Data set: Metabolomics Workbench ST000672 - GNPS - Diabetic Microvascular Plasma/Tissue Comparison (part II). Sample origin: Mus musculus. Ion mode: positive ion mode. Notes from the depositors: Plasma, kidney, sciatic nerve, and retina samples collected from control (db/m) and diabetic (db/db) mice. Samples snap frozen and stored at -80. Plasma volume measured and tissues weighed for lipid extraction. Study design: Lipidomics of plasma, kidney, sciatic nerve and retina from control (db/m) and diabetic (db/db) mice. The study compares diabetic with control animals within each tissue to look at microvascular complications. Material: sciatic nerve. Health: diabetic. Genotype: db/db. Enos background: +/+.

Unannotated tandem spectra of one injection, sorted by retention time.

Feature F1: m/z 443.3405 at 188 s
++++ >70% | 323.2245
++ 10-30% | 309.2093,383.2453
+ <10% | 256.2625,341.2372,383.2823,425.3732

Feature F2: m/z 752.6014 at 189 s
++++ >70% | 408.3055
+++ 30-70% | 221.1747
++ 10-30% | 250.1768,362.3001,367.2814,391.2821,468.2239,692.4940
+ <10% | 149.0213,206.1515,220.1670,249.1710,249.2109,266.1715,278.2033,295.1673,368.2789,407.3032,407.3205,632.4767,689.4901,689.5223,690.4959

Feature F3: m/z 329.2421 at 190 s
++++ >70% | 329.2419
++ 10-30% | 98.9851
+ <10% | 62.0609,80.9738,174.9910,176.9893,250.9977,252.9957,269.1791,294.2112,311.3110,312.1477,312.2983,312.3222

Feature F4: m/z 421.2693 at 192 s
++++ >70% | 169.0260,421.2689
++ 10-30% | 113.0002,309.2162,326.0370,339.2027
+ <10% | 59.0605,71.0865,95.0895,149.0262,198.9618,253.2574,256.9963,301.0039,314.0087,321.1513,323.9980,325.0392,338.1986,339.2182,344.0561,357.2113,363.2426,380.2192,403.1471,404.1424

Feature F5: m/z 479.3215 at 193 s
++++ >70% | 479.3233
+++ 30-70% | 88.1132
++ 10-30% | 59.0630,89.1171
+ <10% | 281.0581,309.2152,323.1970,366.3332,383.2415,419.2229,443.3102,462.3268,462.3449,462.3814

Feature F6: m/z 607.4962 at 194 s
++++ >70% | 323.2254,607.4920
+ <10% | 217.1040,423.4313,481.2192,487.2133,547.2407,547.2570,589.3983

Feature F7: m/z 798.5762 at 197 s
++++ >70% | 798.5816
+++ 30-70% | 391.2823,408.3075,413.2647
++ 10-30% | 149.0234,221.1747,250.1771,266.1727,362.3032
+ <10% | 167.0339,206.1524,220.1670,222.1800,249.1709,261.1470,279.1595,294.1655,301.1401

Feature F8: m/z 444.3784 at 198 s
++++ >70% | 444.3803
+++ 30-70% | 59.0634
+ <10% | 315.1800,323.2275,324.2288,427.3057,427.3788

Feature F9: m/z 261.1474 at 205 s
++++ >70% | 98.9749
+++ 30-70% | 99.9782,140.0017,201.0723
++ 10-30% | 141.0036,159.0008,160.0007,160.0374,184.1001,244.1312,261.1513
+ <10% | 54.9899,88.1098,141.0377,158.9933,159.0416,200.0555,200.9788,201.0319

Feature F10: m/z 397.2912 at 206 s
++++ >70% | 397.2953
++ 10-30% | 173.0409,285.1632
+ <10% | 59.0671,88.1178,100.1100,155.0299,160.9858,211.0658,216.9440,256.9717,310.1948,310.2233,336.9939,379.2817,380.2554

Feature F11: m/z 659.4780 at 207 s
++++ >70% | 659.4774
++ 10-30% | 574.3841
+ <10% | 59.0598,89.0743,133.0875,177.1089,269.1250,269.2115,309.1814,515.2911,574.3484,579.8232,598.2674,599.8564,624.4551,650.9561,650.9684,650.9991

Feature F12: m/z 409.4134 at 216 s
++++ >70% | 149.0222,392.2856
+++ 30-70% | 150.0265
++ 10-30% | 167.0323
+ <10% | 71.0874,100.1136,168.0365,262.1495,279.1555,280.1637,391.2863,409.4143

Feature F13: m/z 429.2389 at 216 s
++++ >70% | 429.2393
+ <10% | 59.0654,85.0330,88.1123,89.1183,102.1324,103.1318,122.0661,165.0897,220.9914,264.9398,272.1583,306.9181,309.0619,309.1656,321.2170,325.0239,341.0058,351.3031,368.8781,368.9757,368.9852,379.2956,383.3203,383.3345,394.2513,412.1738,412.3781

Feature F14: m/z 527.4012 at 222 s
++++ >70% | 527.4019
+++ 30-70% | 518.8849
+ <10% | 57.0716,59.0629,71.0880,85.0335,85.0995,87.0466,88.1089,88.1225,89.0590,123.1174,133.0862,177.1103,216.0712,221.1360,243.1535,265.1699,327.1977,328.1980,328.2885,341.3568,355.7932,366.1613,381.2061,384.2365,392.7435,393.3129,414.2675,423.0596,425.2659,467.1642,495.3480,510.3960,518.3377,519.3986

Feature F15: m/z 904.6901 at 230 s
++++ >70% | 887.3690,904.6865
+ <10% | 769.2934,809.3220,887.6624

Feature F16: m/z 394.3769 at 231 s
++++ >70% | 59.0636,150.0267,151.0278,394.3766
+++ 30-70% | 149.0225,152.0306
++ 10-30% | 88.1121,169.0410,195.1189,281.1606,377.2715,377.3324
+ <10% | 57.0753,71.0879,72.0895,73.0969,83.0899,100.1110,114.1371,133.0859,167.0286,168.0338,195.1314,211.0719,229.9334,240.1772,271.9803,280.1593,282.1669,311.1349,311.1748,315.8969,334.1613,352.2061,359.2919,377.3162

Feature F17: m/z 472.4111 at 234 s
++++ >70% | 472.4154
+++ 30-70% | 413.2686,414.2713
++ 10-30% | 59.0625,315.1786
+ <10% | 88.1141,102.1271,165.0918,177.1171,216.0973,277.2163,307.9424,409.0369,427.3118,437.4039,454.2754,454.3190,455.3680

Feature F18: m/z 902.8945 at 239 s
++++ >70% | 885.3614,886.3644
+ <10% | 649.2089,689.2393,767.2850,768.2880,807.3173,808.3197,902.8902

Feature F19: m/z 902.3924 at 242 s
++++ >70% | 885.3608
++ 10-30% | 767.2833,807.3147,902.3874
+ <10% | 649.2072,689.2374,729.2700,882.5363,886.6100,887.0807,887.3126,887.5394,887.7597

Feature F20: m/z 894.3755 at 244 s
++++ >70% | 885.3611,886.3630
++ 10-30% | 894.3786
+ <10% | 689.2377,767.2849,768.2969,807.3108,808.3272,887.3665

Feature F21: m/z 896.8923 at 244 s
++++ >70% | 885.3646,891.3770
++ 10-30% | 886.3791,896.8917
+ <10% | 184.0757,689.2408,767.2778,767.2916,807.3019,886.3423,888.3544,890.3566,892.3590

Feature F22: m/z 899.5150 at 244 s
++++ >70% | 891.3663
++ 10-30% | 890.3434,892.3824
+ <10% | 887.3740,890.3751,891.4612,892.3407,895.3846

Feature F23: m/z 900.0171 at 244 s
++++ >70% | 891.3656,892.3710
+ <10% | 885.3672,893.3617,893.4239

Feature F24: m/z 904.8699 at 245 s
++++ >70% | 887.3668
+++ 30-70% | 885.3611
++ 10-30% | 888.3694,904.8638
+ <10% | 691.2472,767.2854,768.2866,769.2897,809.3185,886.3633,889.3659,902.3813

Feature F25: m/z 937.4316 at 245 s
++++ >70% | 885.3604
++ 10-30% | 902.3940
+ <10% | 88.1136,767.2780,807.3138,886.3617,937.4241

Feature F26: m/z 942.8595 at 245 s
++++ >70% | 904.3329,942.8605
+++ 30-70% | 885.3621
++ 10-30% | 552.4223
+ <10% | 767.2718,807.3030,886.3547,904.8240,907.3510,909.3397,909.3822,934.3352

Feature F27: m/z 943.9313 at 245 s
++++ >70% | 885.3623
+++ 30-70% | 886.3636,905.3382
++ 10-30% | 59.0638,903.3964,904.8356
+ <10% | 100.1134,767.2729,767.2982,768.2980,807.3104,882.5392,887.3581,902.3621,902.3904,904.3378,905.8462,940.3844,943.9261

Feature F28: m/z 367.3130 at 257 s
++++ >70% | 280.0945
+++ 30-70% | 88.1130,279.0949
++ 10-30% | 89.1163,224.1002,280.1653
+ <10% | 127.0848,133.1002,145.0973,175.0131,196.1132,201.0347,202.0512,221.1361,222.1285,223.0860,224.1423,238.1563,240.1535,263.0114,263.0311,279.1577,280.1851,280.1991,283.1014,283.1820,284.1274,284.1425,284.1560,307.0516,308.1551,315.9193,322.3094,325.1765,349.3541,350.3013

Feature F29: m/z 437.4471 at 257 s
++++ >70% | 392.2874
+++ 30-70% | 88.1137,149.0222,150.0265,437.4442
++ 10-30% | 100.1124,167.0336,279.1602,350.3415,377.2733,391.2871
+ <10% | 71.0863,113.1309,155.0092,168.0379,256.9628,262.1512,280.1630,339.2892,351.3342,354.2124,377.1976,379.2345,396.2945,419.3940,420.3118,420.3477,435.9325

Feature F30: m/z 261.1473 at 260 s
++++ >70% | 98.9752
+++ 30-70% | 140.0020
++ 10-30% | 99.9799,141.0040,158.9947,159.0314,159.9993,160.0343,201.0630,201.0917
+ <10% | 99.9969,140.9655,159.0419,178.0566,200.9646,244.1122

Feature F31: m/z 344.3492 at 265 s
++++ >70% | 344.3484
+++ 30-70% | 327.0777
++ 10-30% | 327.0074
+ <10% | 88.1139,98.9847,152.0637,153.0674,174.9933,215.0248,233.0358,251.0029,251.0464,327.2055

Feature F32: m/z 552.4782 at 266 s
++++ >70% | 552.4817
+++ 30-70% | 535.4536
+ <10% | 57.0702,88.1135,89.0626,104.1060,133.0860,177.1050,184.0763,283.1688,283.1758,341.3424,385.3804,465.2501,492.2234,492.2578,492.3384

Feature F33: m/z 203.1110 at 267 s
++++ >70% | 82.9991,143.0549
+++ 30-70% | 101.0099
++ 10-30% | 102.1300,143.0188,151.0767,161.0904,185.0334
+ <10% | 95.0856,102.0883,102.0954,120.9425,161.9683,186.1092

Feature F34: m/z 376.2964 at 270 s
++++ >70% | 376.2979
+ <10% | 81.0693,84.0781,88.1064,88.1151,137.1343,256.9648,274.9714,276.1593,315.9773,341.2329,341.3065,341.3463,359.2110,359.3087,370.2338,374.2681

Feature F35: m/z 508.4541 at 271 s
++++ >70% | 491.4272,508.4604
+ <10% | 89.0598,118.1246,133.0863,239.1510,338.3580,367.2809,409.3847,489.8633,491.2852,491.3708

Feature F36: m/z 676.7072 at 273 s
++++ >70% | 338.3416,339.3435
+ <10% | 303.3044,304.3091,321.3152,322.3180

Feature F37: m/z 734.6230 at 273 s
++++ >70% | 397.2910
+++ 30-70% | 184.0733
+ <10% | 155.0274,173.0426,285.1688,327.0742,396.2880,415.3019

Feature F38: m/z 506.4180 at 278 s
++++ >70% | 88.1125,506.4207
+++ 30-70% | 433.3896
+ <10% | 116.1457,123.1168,124.1240,367.3371,432.3791

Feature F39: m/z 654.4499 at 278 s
++++ >70% | 654.4459
+++ 30-70% | 325.2158,487.3190
++ 10-30% | 269.1522,431.2570
+ <10% | 175.1127,213.0905,281.1536,319.1341,337.2186,375.1981,469.2455,525.3089,581.3553,595.3712

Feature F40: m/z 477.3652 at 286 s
++++ >70% | 477.3702
+++ 30-70% | 59.0636
+ <10% | 81.0778,84.0833,88.1133,123.0423,151.0794,281.0445,390.2730,390.2880,394.2172,404.3771,404.4028,417.3337,435.3871,436.3786,436.4066,442.3532,459.3992,460.2859,460.4525,475.8510
